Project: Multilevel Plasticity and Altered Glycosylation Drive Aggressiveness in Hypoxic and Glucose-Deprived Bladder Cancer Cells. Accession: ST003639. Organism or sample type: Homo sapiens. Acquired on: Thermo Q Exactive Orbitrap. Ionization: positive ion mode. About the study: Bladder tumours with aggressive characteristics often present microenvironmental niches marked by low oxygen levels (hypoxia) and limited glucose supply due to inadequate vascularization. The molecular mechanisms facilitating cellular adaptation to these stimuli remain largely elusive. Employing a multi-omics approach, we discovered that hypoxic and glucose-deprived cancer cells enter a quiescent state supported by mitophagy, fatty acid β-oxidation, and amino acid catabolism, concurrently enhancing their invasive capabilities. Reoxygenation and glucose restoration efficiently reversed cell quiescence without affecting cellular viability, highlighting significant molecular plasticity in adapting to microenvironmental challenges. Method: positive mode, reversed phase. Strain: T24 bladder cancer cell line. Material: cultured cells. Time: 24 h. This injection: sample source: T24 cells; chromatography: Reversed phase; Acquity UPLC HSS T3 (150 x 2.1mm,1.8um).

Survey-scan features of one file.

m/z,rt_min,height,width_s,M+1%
175.1117,4.33,6.1e4,14,-
156.9943,4.33,5.4e4,10,-
113.9605,4.35,1.3e5,10,-
154.9846,4.35,1.3e5,10,-
101.9848,4.35,8.1e4,110,-
101.0796,4.35,6.1e4,8,-
182.5991,4.37,1.7e5,6,-
208.1695,4.37,1.2e5,6,-
181.1587,4.37,1.1e5,29,-
152.0387,4.37,1.1e5,284,-
146.0387,4.37,8.2e4,83,-
93.0705,4.37,6.8e4,28,-
107.0707,4.37,5.9e4,13,-
339.1366,4.39,2.9e5,9,-
266.1724,4.39,2.1e5,6,-
198.1852,4.39,1.6e5,6,-
323.1640,4.39,1.5e5,6,-
180.1747,4.39,1.4e5,6,-
110.1049,4.39,7.1e4,38,-
223.9884,4.41,1.2e5,343,-
218.9515,4.41,1.0e5,179,-
90.0090,4.43,3.1e5,28,-
156.1383,4.43,9.7e4,104,-
128.5140,4.46,1.1e5,65,-
109.9896,4.46,1.1e5,68,-
166.9908,4.46,9.9e4,129,-
131.0858,4.46,7.0e4,13,-
298.0736,4.50,1.7e5,8,-
170.1176,4.50,1.6e5,10,-
204.0002,4.50,9.8e4,59,-
113.9685,4.52,1.4e5,137,-
190.1263,4.52,1.2e5,6,-
272.9196,4.52,1.1e5,178,-
159.1168,4.52,6.8e4,8,-
140.4882,4.52,6.6e4,8,-
295.9683,4.52,6.5e4,14,-
162.9494,4.52,6.5e4,16,-
98.5386,4.52,6.1e4,13,-
195.1380,4.54,2.6e5,11,-
213.1487,4.54,1.1e5,10,-
192.1748,4.54,1.1e5,8,-
178.9459,4.54,9.6e4,147,-
166.0225,4.54,8.3e4,70,-
196.0040,4.54,7.1e4,12,-
190.1226,4.56,9.0e4,141,-
205.9717,4.56,8.7e4,103,-
143.0852,4.56,8.2e4,51,-
172.9772,4.56,6.9e4,43,-
261.8876,4.56,6.3e4,10,-
140.0018,4.58,2.4e5,384,-
219.9725,4.58,1.2e5,200,-
298.9251,4.58,8.0e4,110,-
189.1104,4.58,7.0e4,5,-
169.0859,4.58,6.3e4,10,-
288.9064,4.58,5.7e4,8,-
169.1223,4.60,3.3e5,24,-
277.1281,4.60,2.5e5,6,-
230.1751,4.60,1.5e5,11,-
236.1620,4.60,6.8e4,6,-
154.9846,4.62,1.3e5,24,-
299.1100,4.62,1.2e5,6,-
157.0495,4.62,1.0e5,5,-
170.1539,4.62,1.0e5,58,-
214.1802,4.62,1.0e5,11,-
89.5103,4.62,9.8e4,33,-
302.9139,4.62,7.8e4,39,-
117.0060,4.62,7.3e4,31,-
179.9856,4.62,6.7e4,23,-
113.9768,4.62,6.6e4,9,-
127.0214,4.62,6.5e4,9,-
243.9216,4.64,1.3e5,181,-
326.9204,4.64,1.1e5,168,-
213.9830,4.64,7.7e4,39,-
140.1149,4.64,6.6e4,10,-
156.9944,4.64,6.5e4,11,-
178.9908,4.66,1.7e5,268,-
98.5158,4.66,8.2e4,19,-
206.1176,4.66,6.7e4,24,-
152.0361,4.68,2.6e5,352,-
113.9702,4.68,1.1e5,25,-
136.0290,4.68,1.0e5,60,-
234.9469,4.68,6.4e4,14,-
113.9600,4.71,1.5e5,29,-
92.5229,4.71,1.3e5,352,-
168.0254,4.71,1.1e5,201,-
179.1431,4.71,8.4e4,25,-
379.0837,4.71,7.3e4,16,-
162.0995,4.71,6.1e4,15,-
109.0846,4.71,5.9e4,26,-
136.0638,4.73,1.9e5,11,-
251.1253,4.73,1.2e5,23,-
105.0339,4.73,8.3e4,35,-
153.9984,4.73,6.9e4,6,-
138.0912,4.73,6.7e4,9,-
327.9182,4.75,2.4e5,184,-
136.0162,4.75,2.1e5,83,-
152.0329,4.75,1.3e5,477,-
136.0378,4.75,1.2e5,31,-
134.0966,4.75,8.3e4,94,-
183.0514,4.75,6.9e4,71,-
